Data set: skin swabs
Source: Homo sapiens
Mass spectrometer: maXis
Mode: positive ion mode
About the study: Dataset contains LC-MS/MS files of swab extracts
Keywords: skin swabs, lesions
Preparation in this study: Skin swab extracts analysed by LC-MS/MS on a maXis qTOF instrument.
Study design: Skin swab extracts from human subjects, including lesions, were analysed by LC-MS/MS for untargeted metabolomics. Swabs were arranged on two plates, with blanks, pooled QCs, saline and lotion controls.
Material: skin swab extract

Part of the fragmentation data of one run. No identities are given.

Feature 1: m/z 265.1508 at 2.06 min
* 120.079 [999]
* 120.144 [61]
* 121.081 [62]
* 130.049 [94]
* 132.107 [127]
* 139.075 [113]
* 195.117 [115]
* 210.129 [70]
* 219.152 [233]
* 224.169 [74]
* 248.103 [82]

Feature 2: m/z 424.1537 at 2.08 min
* 113.019 [71]
* 132.102 [85]
* 193.104 [75]
* 201.134 [74]
* 212.090 [999]
* 213.095 [122]
* 228.134 [57]
* 235.060 [792]
* 236.061 [151]
* 241.125 [56]
* 244.137 [63]
* 253.115 [92]
* 283.167 [57]
* 295.194 [68]
* 326.220 [63]
* 349.157 [79]
* 353.844 [92]
* 397.712 [80]

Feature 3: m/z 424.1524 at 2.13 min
* 113.024 [46]
* 141.068 [51]
* 145.105 [54]
* 183.142 [41]
* 209.098 [53]
* 211.089 [53]
* 212.089 [889]
* 213.082 [49]
* 230.094 [58]
* 235.058 [999]
* 236.064 [90]
* 251.123 [41]
* 276.080 [63]
* 277.097 [69]
* 379.150 [69]

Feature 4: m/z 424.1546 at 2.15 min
* 165.064 [97]
* 174.076 [98]
* 211.101 [178]
* 212.088 [999]
* 213.121 [123]
* 221.082 [105]
* 225.119 [121]
* 234.070 [105]
* 235.055 [657]
* 236.066 [142]
* 248.146 [131]
* 254.116 [98]
* 310.183 [94]
* 323.171 [106]
* 330.163 [109]
* 368.107 [101]
* 419.744 [114]
* 422.218 [131]

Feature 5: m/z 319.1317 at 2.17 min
* 93.041 [253]
* 101.067 [210]
* 103.056 [313]
* 116.072 [220]
* 151.037 [163]
* 159.115 [163]
* 171.097 [999]
* 187.106 [503]
* 201.111 [210]
* 211.107 [273]
* 217.147 [200]
* 229.092 [183]
* 261.129 [746]
* 286.108 [186]
* 292.779 [156]
* 302.108 [140]
* 303.251 [173]
* 316.859 [200]

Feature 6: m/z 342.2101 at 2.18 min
* 86.099 [112]
* 110.070 [152]
* 116.069 [100]
* 133.088 [90]
* 177.112 [73]
* 191.093 [107]
* 200.145 [78]
* 230.129 [79]
* 249.159 [79]
* 251.162 [202]
* 269.122 [81]
* 297.155 [639]
* 298.157 [178]
* 324.182 [87]
* 324.203 [138]
* 327.205 [99]
* 331.151 [87]
* 342.213 [999]

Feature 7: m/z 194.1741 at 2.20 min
* 82.028 [500]
* 117.087 [152]
* 137.962 [651]
* 138.066 [830]
* 194.173 [999]

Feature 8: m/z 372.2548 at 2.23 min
* 133.083 [96]
* 226.108 [42]
* 245.078 [42]
* 295.141 [49]
* 309.195 [61]
* 327.202 [999]
* 328.210 [238]
* 336.217 [49]
* 354.211 [287]
* 355.218 [46]
* 372.260 [917]

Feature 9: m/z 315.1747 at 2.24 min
* 123.120 [127]
* 151.055 [125]
* 158.088 [147]
* 175.124 [147]
* 187.123 [356]
* 212.140 [85]
* 223.058 [101]
* 238.150 [90]
* 255.126 [79]
* 263.151 [145]
* 270.150 [89]
* 281.859 [160]
* 297.149 [119]
* 306.685 [116]
* 310.108 [78]
* 313.122 [109]
* 313.150 [75]
* 315.177 [999]

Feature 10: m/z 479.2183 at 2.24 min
* 75.907 [69]
* 86.095 [75]
* 128.068 [122]
* 129.099 [57]
* 153.066 [81]
* 170.094 [73]
* 171.098 [58]
* 187.119 [300]
* 249.122 [80]
* 296.138 [58]
* 315.181 [882]
* 315.265 [112]
* 316.181 [307]
* 376.199 [68]
* 445.963 [98]
* 456.951 [84]
* 477.484 [85]
* 479.222 [999]

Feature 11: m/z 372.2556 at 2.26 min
* 89.063 [93]
* 120.078 [54]
* 128.077 [54]
* 133.089 [122]
* 140.068 [73]
* 160.096 [66]
* 170.092 [67]
* 177.108 [113]
* 185.162 [55]
* 248.150 [57]
* 292.171 [55]
* 293.148 [68]
* 327.203 [999]
* 328.204 [281]
* 336.202 [54]
* 354.211 [236]
* 355.216 [74]
* 357.221 [78]

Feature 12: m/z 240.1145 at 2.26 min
* 86.095 [41]
* 105.032 [48]
* 113.061 [70]
* 114.053 [56]
* 115.086 [104]
* 129.069 [67]
* 137.043 [48]
* 143.131 [44]
* 158.093 [164]
* 165.055 [999]
* 166.060 [102]
* 187.122 [116]
* 199.111 [100]

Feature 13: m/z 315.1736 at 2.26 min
* 84.078 [517]
* 102.089 [609]
* 103.039 [355]
* 121.034 [377]
* 129.106 [280]
* 141.055 [368]
* 148.068 [438]
* 157.123 [302]
* 170.090 [364]
* 173.152 [333]
* 187.107 [434]
* 195.124 [302]
* 219.098 [302]
* 241.210 [342]
* 255.139 [307]
* 270.164 [285]
* 273.138 [329]
* 315.173 [999]

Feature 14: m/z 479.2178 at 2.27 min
* 102.055 [55]
* 106.050 [94]
* 136.074 [69]
* 158.108 [75]
* 170.098 [78]
* 171.110 [85]
* 187.119 [118]
* 200.102 [63]
* 206.129 [57]
* 270.148 [69]
* 298.152 [113]
* 315.178 [999]
* 316.182 [230]
* 374.172 [57]
* 409.277 [64]
* 421.250 [58]
* 429.764 [59]
* 471.779 [64]

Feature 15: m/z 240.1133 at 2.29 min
* 112.089 [54]
* 113.058 [41]
* 158.093 [220]
* 165.055 [999]
* 166.055 [78]
* 170.093 [47]
* 170.115 [45]
* 187.117 [235]

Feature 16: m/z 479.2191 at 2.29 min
* 187.118 [189]
* 315.177 [999]
* 316.183 [149]
* 479.226 [789]

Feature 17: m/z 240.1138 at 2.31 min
* 105.034 [54]
* 111.044 [56]
* 112.087 [49]
* 113.060 [64]
* 113.075 [90]
* 116.067 [116]
* 126.099 [54]
* 129.063 [65]
* 135.043 [124]
* 143.107 [48]
* 158.094 [219]
* 165.054 [999]
* 166.054 [91]
* 170.093 [52]
* 187.118 [361]
* 199.110 [83]
* 200.114 [67]

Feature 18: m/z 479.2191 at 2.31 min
* 79.053 [117]
* 81.034 [73]
* 83.049 [54]
* 91.054 [90]
* 95.084 [113]
* 121.104 [91]
* 142.090 [63]
* 147.116 [68]
* 171.112 [56]
* 187.116 [192]
* 189.127 [57]
* 223.129 [75]
* 245.154 [63]
* 315.177 [999]
* 316.180 [126]
* 470.282 [65]
* 471.789 [59]
* 479.225 [907]

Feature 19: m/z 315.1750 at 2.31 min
* 141.068 [269]
* 143.084 [266]
* 149.061 [266]
* 158.092 [207]
* 167.110 [148]
* 170.074 [288]
* 204.131 [216]
* 250.108 [176]
* 253.117 [148]
* 269.122 [476]
* 313.171 [207]
* 315.175 [999]

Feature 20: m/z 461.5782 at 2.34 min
* 89.060 [434]
* 90.056 [579]
* 127.072 [439]
* 145.065 [639]
* 146.083 [415]
* 159.096 [415]
* 169.087 [733]
* 177.091 [495]
* 180.113 [420]
* 220.108 [999]
* 240.136 [896]
* 242.080 [430]
* 243.146 [761]
* 247.144 [481]
* 254.148 [420]
* 255.124 [471]
* 429.037 [527]
* 458.214 [518]

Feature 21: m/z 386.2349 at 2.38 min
* 119.081 [66]
* 133.086 [117]
* 185.092 [63]
* 190.122 [75]
* 195.115 [58]
* 202.102 [78]
* 207.121 [65]
* 235.124 [78]
* 261.156 [50]
* 279.074 [71]
* 295.176 [62]
* 323.136 [59]
* 341.179 [999]
* 342.188 [146]
* 365.139 [51]
* 368.220 [84]
* 370.191 [53]
* 384.227 [62]

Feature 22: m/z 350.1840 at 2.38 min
* 115.077 [230]
* 120.083 [365]
* 129.094 [194]
* 132.072 [357]
* 143.136 [576]
* 157.087 [227]
* 159.111 [249]
* 163.007 [219]
* 173.128 [385]
* 177.100 [224]
* 189.128 [230]
* 211.140 [210]
* 251.173 [241]
* 268.124 [332]
* 269.130 [277]
* 301.109 [227]
* 327.194 [235]
* 350.188 [999]

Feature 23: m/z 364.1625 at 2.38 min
* 86.096 [132]
* 131.069 [166]
* 134.052 [290]
* 175.115 [127]
* 186.102 [132]
* 187.148 [120]
* 195.113 [185]
* 221.098 [142]
* 226.039 [134]
* 229.114 [104]
* 237.114 [156]
* 244.062 [127]
* 253.117 [257]
* 305.159 [483]
* 355.210 [108]
* 362.137 [343]
* 362.184 [99]
* 364.162 [999]

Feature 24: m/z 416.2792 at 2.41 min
* 144.099 [48]
* 160.095 [82]
* 177.108 [61]
* 204.123 [245]
* 221.141 [87]
* 227.183 [60]
* 248.148 [93]
* 256.143 [59]
* 258.157 [50]
* 265.176 [50]
* 274.167 [57]
* 292.175 [105]
* 370.245 [65]
* 371.226 [999]
* 372.229 [98]
* 373.231 [82]
* 398.238 [610]
* 399.241 [141]

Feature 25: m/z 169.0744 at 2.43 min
* 151.483 [30]
* 169.075 [999]

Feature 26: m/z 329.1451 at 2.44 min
* 103.049 [435]
* 114.054 [626]
* 118.091 [551]
* 133.085 [456]
* 136.077 [829]
* 151.073 [348]
* 166.081 [527]
* 173.097 [394]
* 183.148 [419]
* 185.163 [481]
* 201.087 [332]
* 231.173 [738]
* 236.095 [336]
* 252.167 [344]
* 276.127 [439]
* 312.175 [361]
* 327.138 [365]
* 329.148 [999]

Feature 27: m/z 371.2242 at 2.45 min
* 89.059 [39]
* 129.100 [56]
* 133.086 [456]
* 134.091 [52]
* 152.114 [31]
* 177.112 [306]
* 179.120 [44]
* 182.080 [31]
* 195.081 [44]
* 221.139 [68]
* 241.078 [42]
* 265.160 [54]
* 283.182 [69]
* 283.211 [35]
* 327.208 [48]
* 358.201 [50]
* 364.166 [33]
* 371.227 [999]

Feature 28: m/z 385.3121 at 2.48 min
* 133.086 [214]
* 177.112 [95]
* 207.139 [44]
* 225.151 [41]
* 283.177 [47]
* 322.248 [56]
* 323.254 [68]
* 340.259 [228]
* 341.261 [59]
* 371.227 [999]

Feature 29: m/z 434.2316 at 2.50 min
* 117.078 [69]
* 121.088 [59]
* 147.076 [53]
* 193.080 [61]
* 211.150 [81]
* 218.144 [56]
* 222.127 [61]
* 228.093 [49]
* 228.121 [496]
* 233.169 [71]
* 261.141 [54]
* 263.773 [64]
* 323.196 [71]
* 377.146 [50]
* 379.217 [56]
* 417.248 [81]
* 432.299 [78]
* 434.236 [999]

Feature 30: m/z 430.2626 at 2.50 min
* 84.080 [74]
* 103.038 [130]
* 133.090 [89]
* 174.108 [131]
* 177.123 [70]
* 186.093 [94]
* 227.142 [79]
* 228.118 [110]
* 250.154 [82]
* 263.169 [85]
* 385.205 [150]
* 405.108 [110]
* 412.251 [140]
* 412.282 [115]
* 415.251 [77]
* 428.156 [80]
* 428.241 [92]
* 430.264 [999]

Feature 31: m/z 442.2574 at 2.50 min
* 133.060 [189]
* 160.095 [263]
* 176.120 [195]
* 204.123 [483]
* 221.151 [172]
* 248.152 [933]
* 264.167 [180]
* 291.183 [178]
* 292.172 [329]
* 293.180 [195]
* 336.200 [224]
* 398.242 [999]
* 399.230 [307]
* 414.264 [180]
* 428.264 [176]
* 430.017 [197]
* 434.213 [182]
* 437.417 [218]

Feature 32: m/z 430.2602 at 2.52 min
* 133.084 [113]
* 155.112 [107]
* 163.107 [147]
* 171.112 [215]
* 221.149 [108]
* 228.123 [185]
* 228.186 [135]
* 249.110 [113]
* 257.211 [124]
* 283.177 [126]
* 339.192 [109]
* 367.212 [158]
* 372.958 [127]
* 385.206 [999]
* 391.226 [160]
* 412.253 [147]
* 413.232 [109]
* 421.738 [132]

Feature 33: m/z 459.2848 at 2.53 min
* 160.100 [162]
* 175.122 [65]
* 204.122 [244]
* 242.129 [41]
* 248.151 [251]
* 272.164 [40]
* 292.174 [145]
* 336.203 [100]
* 372.098 [44]
* 412.257 [47]
* 414.264 [41]
* 415.260 [81]
* 424.257 [129]
* 425.254 [47]
* 442.265 [999]
* 443.268 [102]

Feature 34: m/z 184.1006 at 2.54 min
* 116.071 [123]
* 130.098 [52]
* 135.043 [116]
* 151.038 [424]
* 158.091 [65]
* 175.119 [999]
* 176.120 [104]

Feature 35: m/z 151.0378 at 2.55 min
* 150.015 [52]
* 150.126 [116]
* 151.039 [999]
* 151.360 [19]

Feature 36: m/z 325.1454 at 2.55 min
* 158.092 [103]
* 159.092 [87]
* 169.081 [67]
* 175.118 [999]
* 187.102 [55]
* 191.179 [103]
* 197.089 [197]
* 214.122 [93]
* 221.104 [94]
* 235.150 [121]
* 240.031 [78]
* 256.113 [58]
* 265.081 [79]
* 271.231 [73]
* 280.097 [139]
* 281.154 [84]
* 311.030 [129]
* 323.168 [94]

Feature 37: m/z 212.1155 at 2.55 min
* 94.064 [61]
* 119.027 [49]
* 119.060 [116]
* 126.946 [65]
* 137.091 [25]
* 143.994 [36]
* 151.936 [54]
* 167.111 [65]
* 178.063 [24]
* 194.157 [52]
* 195.101 [52]
* 195.139 [32]
* 212.117 [999]

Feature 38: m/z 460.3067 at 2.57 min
* 86.115 [14]
* 133.086 [47]
* 177.111 [39]
* 239.152 [14]
* 265.163 [19]
* 397.211 [14]
* 415.254 [334]
* 416.254 [45]
* 442.263 [60]
* 460.313 [999]

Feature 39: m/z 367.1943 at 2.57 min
* 116.073 [105]
* 136.078 [44]
* 175.121 [999]
* 176.123 [58]
* 367.198 [293]

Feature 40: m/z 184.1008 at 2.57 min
* 95.071 [141]
* 97.968 [110]
* 105.037 [72]
* 112.086 [167]
* 116.069 [65]
* 133.025 [60]
* 135.046 [55]
* 138.064 [168]
* 141.962 [73]
* 151.042 [169]
* 157.107 [67]
* 159.978 [67]
* 165.055 [999]
* 165.876 [43]
* 166.053 [114]
* 175.117 [306]
* 176.125 [96]

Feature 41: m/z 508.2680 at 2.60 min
* 81.034 [33]
* 84.101 [27]
* 102.056 [52]
* 121.086 [26]
* 175.123 [38]
* 181.060 [25]
* 187.069 [27]
* 209.097 [26]
* 215.108 [27]
* 244.096 [32]
* 304.083 [33]
* 368.146 [33]
* 399.245 [25]
* 415.248 [47]
* 455.001 [36]
* 465.251 [27]
* 505.795 [26]
* 508.274 [999]

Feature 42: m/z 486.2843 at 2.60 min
* 127.087 [80]
* 199.112 [77]
* 204.126 [142]
* 237.118 [90]
* 248.153 [205]
* 248.265 [75]
* 292.176 [89]
* 293.173 [151]
* 318.192 [103]
* 322.200 [88]
* 336.203 [175]
* 366.219 [79]
* 380.221 [148]
* 442.269 [131]
* 483.246 [92]
* 483.275 [92]
* 484.246 [76]
* 486.291 [999]

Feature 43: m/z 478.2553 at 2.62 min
* 86.095 [69]
* 158.117 [145]
* 166.084 [113]
* 195.116 [64]
* 204.123 [117]
* 220.128 [63]
* 258.148 [66]
* 263.110 [68]
* 267.025 [63]
* 274.140 [75]
* 277.084 [68]
* 277.111 [72]
* 448.181 [71]
* 472.423 [97]
* 475.213 [69]
* 475.300 [63]
* 475.932 [63]
* 478.259 [999]

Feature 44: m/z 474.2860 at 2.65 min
* 103.037 [181]
* 199.097 [93]
* 205.116 [87]
* 219.110 [64]
* 228.121 [143]
* 270.138 [80]
* 271.116 [744]
* 271.291 [73]
* 272.122 [117]
* 276.077 [66]
* 326.187 [61]
* 362.199 [64]
* 429.239 [186]
* 455.245 [77]
* 455.284 [78]
* 456.271 [96]
* 459.269 [68]
* 474.293 [999]

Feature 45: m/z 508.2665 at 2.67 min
* 84.044 [86]
* 133.091 [94]
* 189.120 [83]
* 219.123 [86]
* 288.091 [83]
* 296.204 [88]
* 310.100 [88]
* 316.171 [82]
* 326.185 [104]
* 460.276 [210]
* 462.279 [88]
* 493.223 [108]
* 497.238 [93]
* 504.334 [83]
* 505.343 [999]
* 506.345 [490]
* 506.686 [88]
* 508.274 [544]

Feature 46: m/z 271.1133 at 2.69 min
* 120.087 [205]
* 149.105 [183]
* 153.125 [117]
* 156.074 [134]
* 229.011 [152]
* 247.041 [180]
* 255.170 [143]
* 265.037 [249]
* 269.164 [130]
* 271.116 [999]

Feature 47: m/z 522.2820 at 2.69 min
* 95.061 [18]
* 120.080 [25]
* 123.076 [22]
* 199.178 [20]
* 207.083 [25]
* 266.157 [24]
* 297.103 [23]
* 305.158 [22]
* 322.154 [18]
* 356.225 [21]
* 454.271 [22]
* 502.333 [22]
* 503.376 [19]
* 511.005 [28]
* 513.264 [32]
* 520.327 [24]
* 520.518 [27]
* 522.286 [999]

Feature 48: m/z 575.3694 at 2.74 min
* 132.103 [136]
* 292.168 [103]
* 336.200 [371]
* 343.106 [89]
* 353.217 [94]
* 380.236 [124]
* 381.143 [96]
* 400.194 [110]
* 488.243 [97]
* 502.329 [92]
* 530.319 [999]
* 531.321 [242]
* 537.342 [84]
* 560.322 [155]
* 561.326 [92]
* 563.738 [109]
* 571.071 [101]
* 573.271 [108]

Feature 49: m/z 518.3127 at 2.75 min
* 133.083 [92]
* 163.104 [92]
* 170.092 [99]
* 192.109 [96]
* 193.099 [82]
* 201.122 [92]
* 233.122 [84]
* 259.097 [94]
* 361.082 [91]
* 462.144 [92]
* 473.250 [199]
* 499.274 [105]
* 500.310 [292]
* 501.257 [79]
* 503.316 [564]
* 504.306 [125]
* 516.301 [120]
* 518.314 [999]

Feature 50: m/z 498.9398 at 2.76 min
* 86.096 [500]
* 101.067 [396]
* 175.151 [382]
* 178.133 [400]
* 185.131 [332]
* 203.140 [632]
* 228.114 [350]
* 231.121 [342]
* 238.146 [368]
* 251.152 [357]
* 276.154 [328]
* 314.219 [342]
* 350.220 [592]
* 392.227 [353]
* 440.259 [346]
* 449.914 [346]
* 492.933 [335]
* 496.244 [999]

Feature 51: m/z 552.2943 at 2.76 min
* 133.088 [145]
* 174.118 [164]
* 217.137 [129]
* 220.085 [155]
* 265.122 [136]
* 342.163 [164]
* 361.258 [126]
* 409.747 [147]
* 460.242 [150]
* 462.740 [166]
* 504.315 [138]
* 528.297 [151]
* 537.004 [123]
* 549.363 [348]
* 550.152 [147]
* 550.231 [136]
* 550.367 [202]
* 552.297 [999]

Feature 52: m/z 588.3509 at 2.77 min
* 174.113 [95]
* 273.173 [97]
* 292.177 [118]
* 315.172 [100]
* 350.221 [221]
* 351.208 [96]
* 380.237 [153]
* 424.251 [93]
* 438.259 [108]
* 541.256 [95]
* 543.300 [248]
* 544.337 [350]
* 545.310 [87]
* 546.348 [103]
* 574.347 [313]
* 585.303 [138]
* 586.327 [102]
* 588.357 [999]

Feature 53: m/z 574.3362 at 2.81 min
* 160.097 [68]
* 204.126 [95]
* 209.051 [73]
* 248.149 [228]
* 262.163 [92]
* 271.086 [72]
* 292.172 [341]
* 336.200 [333]
* 380.227 [114]
* 381.238 [77]
* 424.250 [153]
* 468.280 [105]
* 516.271 [63]
* 530.322 [66]
* 546.342 [97]
* 559.330 [65]
* 572.304 [62]
* 574.343 [999]

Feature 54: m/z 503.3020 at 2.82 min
* 89.057 [162]
* 106.050 [73]
* 133.087 [599]
* 177.112 [216]
* 187.145 [73]
* 216.112 [76]
* 221.134 [83]
* 222.142 [74]
* 228.123 [77]
* 234.047 [74]
* 250.176 [87]
* 265.151 [97]
* 309.191 [90]
* 353.219 [91]
* 393.256 [82]
* 441.273 [72]
* 454.201 [84]
* 503.304 [999]

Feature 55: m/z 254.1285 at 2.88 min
* 107.086 [346]
* 141.070 [254]
* 151.038 [410]
* 158.094 [332]
* 167.106 [346]
* 192.111 [230]
* 193.082 [999]
* 193.997 [290]
* 201.151 [233]
* 237.227 [78]
* 239.108 [251]

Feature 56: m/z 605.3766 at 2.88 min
* 129.099 [262]
* 174.110 [270]
* 176.122 [171]
* 218.145 [277]
* 262.165 [578]
* 264.208 [145]
* 306.195 [579]
* 307.193 [378]
* 350.217 [999]
* 394.247 [571]
* 438.267 [379]
* 539.366 [162]
* 585.235 [148]
* 587.339 [449]
* 588.281 [168]
* 588.359 [978]
* 589.368 [611]
* 603.740 [193]

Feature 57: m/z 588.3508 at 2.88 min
* 133.084 [388]
* 177.119 [195]
* 188.071 [171]
* 237.133 [195]
* 256.138 [169]
* 306.194 [359]
* 307.204 [180]
* 350.217 [310]
* 351.222 [202]
* 394.243 [250]
* 394.279 [161]
* 413.070 [250]
* 547.363 [243]
* 562.309 [171]
* 574.343 [263]
* 585.284 [999]
* 586.288 [491]
* 588.358 [489]

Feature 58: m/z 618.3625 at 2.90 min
* 248.162 [150]
* 261.150 [165]
* 343.004 [150]
* 361.164 [192]
* 364.195 [146]
* 372.043 [144]
* 424.249 [288]
* 503.298 [173]
* 541.156 [168]
* 543.815 [166]
* 586.977 [209]
* 592.910 [182]
* 613.976 [176]
* 615.099 [182]
* 615.846 [190]
* 616.288 [152]
* 616.320 [146]
* 618.371 [999]

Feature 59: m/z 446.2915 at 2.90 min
* 103.069 [266]
* 129.106 [334]
* 154.033 [230]
* 163.113 [375]
* 185.162 [572]
* 188.107 [503]
* 241.086 [367]
* 244.157 [282]
* 252.086 [274]
* 273.120 [314]
* 294.252 [274]
* 296.210 [294]
* 402.205 [322]
* 406.720 [334]
* 407.218 [246]
* 441.188 [338]
* 444.292 [467]
* 444.326 [999]

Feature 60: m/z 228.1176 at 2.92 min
* 117.983 [741]
* 125.094 [267]
* 145.930 [702]
* 167.013 [771]
* 181.948 [732]
* 183.095 [999]
* 187.108 [751]
* 213.177 [751]
* 222.759 [356]

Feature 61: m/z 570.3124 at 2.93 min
* 102.054 [201]
* 115.083 [204]
* 118.086 [223]
* 173.130 [238]
* 187.085 [213]
* 202.078 [223]
* 205.008 [250]
* 206.071 [199]
* 265.158 [201]
* 329.701 [298]
* 348.098 [192]
* 355.192 [216]
* 366.828 [201]
* 404.191 [196]
* 431.021 [235]
* 459.978 [209]
* 567.281 [189]
* 570.318 [999]

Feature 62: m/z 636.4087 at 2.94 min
* 107.924 [20]
* 133.087 [84]
* 135.104 [38]
* 177.113 [51]
* 221.140 [32]
* 226.127 [17]
* 245.077 [21]
* 292.148 [17]
* 299.130 [20]
* 400.226 [19]
* 436.373 [21]
* 591.360 [117]
* 592.368 [25]
* 612.134 [20]
* 632.858 [21]
* 633.386 [21]
* 634.772 [30]
* 636.415 [999]

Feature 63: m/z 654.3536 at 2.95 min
* 101.069 [981]
* 185.093 [946]
* 211.126 [762]
* 243.096 [745]
* 253.090 [754]
* 263.162 [754]
* 282.103 [868]
* 286.156 [754]
* 371.125 [815]
* 412.241 [745]
* 485.777 [894]
* 515.704 [999]
* 596.681 [964]
* 642.745 [859]
* 645.091 [981]
* 651.311 [727]
* 651.396 [771]
* 652.412 [859]

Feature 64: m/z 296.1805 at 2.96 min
* 89.060 [999]
* 111.069 [118]
* 133.087 [514]
* 134.092 [109]
* 154.101 [195]
* 171.070 [77]
* 175.097 [135]
* 177.112 [745]
* 178.117 [109]
* 179.054 [96]
* 199.124 [394]
* 222.148 [149]
* 236.115 [146]
* 251.109 [173]
* 251.182 [166]
* 253.114 [190]
* 262.092 [147]
* 283.175 [234]

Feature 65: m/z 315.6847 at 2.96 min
* 89.058 [999]
* 134.090 [228]
* 135.098 [219]
* 145.099 [451]
* 166.092 [280]
* 177.111 [301]
* 189.120 [219]
* 207.142 [308]
* 234.072 [299]
* 239.149 [216]
* 240.115 [289]
* 241.800 [256]
* 247.084 [213]
* 262.165 [225]
* 267.171 [347]
* 293.149 [283]
* 296.190 [481]
* 307.179 [411]

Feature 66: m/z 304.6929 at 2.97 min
* 133.086 [999]
* 135.002 [86]
* 144.073 [168]
* 144.100 [244]
* 149.103 [103]
* 155.096 [179]
* 171.835 [168]
* 182.119 [522]
* 183.119 [101]
* 213.106 [109]
* 247.021 [84]
* 249.005 [86]
* 259.233 [84]
* 265.140 [144]
* 272.003 [97]
* 287.166 [71]
* 296.188 [117]
* 303.078 [92]

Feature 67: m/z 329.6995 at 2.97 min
* 89.062 [955]
* 134.089 [672]
* 144.082 [999]
* 149.092 [388]
* 163.120 [333]
* 170.063 [415]
* 220.149 [349]
* 224.150 [339]
* 227.191 [426]
* 241.133 [573]
* 245.067 [377]
* 248.098 [519]
* 265.066 [371]
* 275.107 [355]
* 282.211 [666]
* 288.123 [388]
* 308.005 [349]
* 313.151 [382]

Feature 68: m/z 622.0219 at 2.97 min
* 103.038 [105]
* 131.074 [104]
* 171.113 [71]
* 254.152 [70]
* 294.185 [120]
* 332.932 [74]
* 335.162 [78]
* 394.230 [74]
* 441.963 [74]
* 544.330 [105]
* 558.023 [81]
* 578.990 [74]
* 589.321 [140]
* 605.335 [125]
* 607.349 [80]
* 619.681 [91]
* 620.336 [102]
* 622.026 [999]

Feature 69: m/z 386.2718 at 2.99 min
* 103.073 [81]
* 132.080 [62]
* 133.086 [231]
* 147.101 [102]
* 177.110 [84]
* 191.127 [73]
* 192.131 [61]
* 192.174 [62]
* 228.135 [85]
* 229.120 [91]
* 234.112 [71]
* 235.156 [77]
* 247.133 [78]
* 267.180 [83]
* 293.200 [75]
* 369.253 [999]
* 370.248 [93]
* 386.275 [95]

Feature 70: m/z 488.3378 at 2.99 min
* 86.099 [331]
* 89.051 [132]
* 129.105 [195]
* 143.119 [291]
* 191.127 [148]
* 191.152 [220]
* 208.127 [188]
* 256.119 [138]
* 320.122 [193]
* 328.192 [148]
* 443.280 [295]
* 471.413 [180]
* 473.303 [547]
* 479.282 [138]
* 481.767 [218]
* 486.317 [299]
* 486.758 [168]
* 488.345 [999]

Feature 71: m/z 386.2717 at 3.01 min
* 89.061 [149]
* 91.049 [128]
* 134.087 [149]
* 175.130 [165]
* 177.172 [125]
* 195.123 [119]
* 229.156 [120]
* 235.154 [179]
* 236.151 [139]
* 253.167 [104]
* 293.174 [144]
* 304.136 [119]
* 330.194 [139]
* 369.249 [999]
* 370.252 [284]
* 371.261 [117]
* 380.214 [185]
* 386.268 [438]

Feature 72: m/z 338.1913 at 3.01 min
* 87.041 [226]
* 89.059 [999]
* 122.068 [217]
* 133.083 [352]
* 163.044 [208]
* 176.127 [220]
* 188.102 [329]
* 218.141 [377]
* 221.141 [400]
* 223.152 [217]
* 229.157 [215]
* 237.114 [224]
* 263.043 [206]
* 277.158 [265]
* 284.181 [210]
* 315.166 [238]
* 329.190 [217]
* 329.687 [380]

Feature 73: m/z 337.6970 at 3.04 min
* 89.061 [598]
* 90.062 [209]
* 111.043 [216]
* 133.085 [999]
* 134.089 [303]
* 166.094 [207]
* 177.110 [352]
* 178.117 [239]
* 196.125 [190]
* 210.118 [457]
* 220.063 [186]
* 292.123 [273]
* 293.148 [324]
* 319.099 [188]
* 323.205 [316]
* 329.188 [602]
* 329.688 [376]
* 330.190 [224]

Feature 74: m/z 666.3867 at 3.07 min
* 121.092 [51]
* 131.071 [68]
* 133.090 [91]
* 136.076 [68]
* 147.065 [77]
* 177.116 [97]
* 191.087 [51]
* 207.122 [70]
* 229.068 [67]
* 241.112 [54]
* 279.145 [55]
* 585.263 [69]
* 592.315 [64]
* 622.020 [157]
* 625.446 [69]
* 639.687 [64]
* 649.359 [265]
* 666.390 [999]
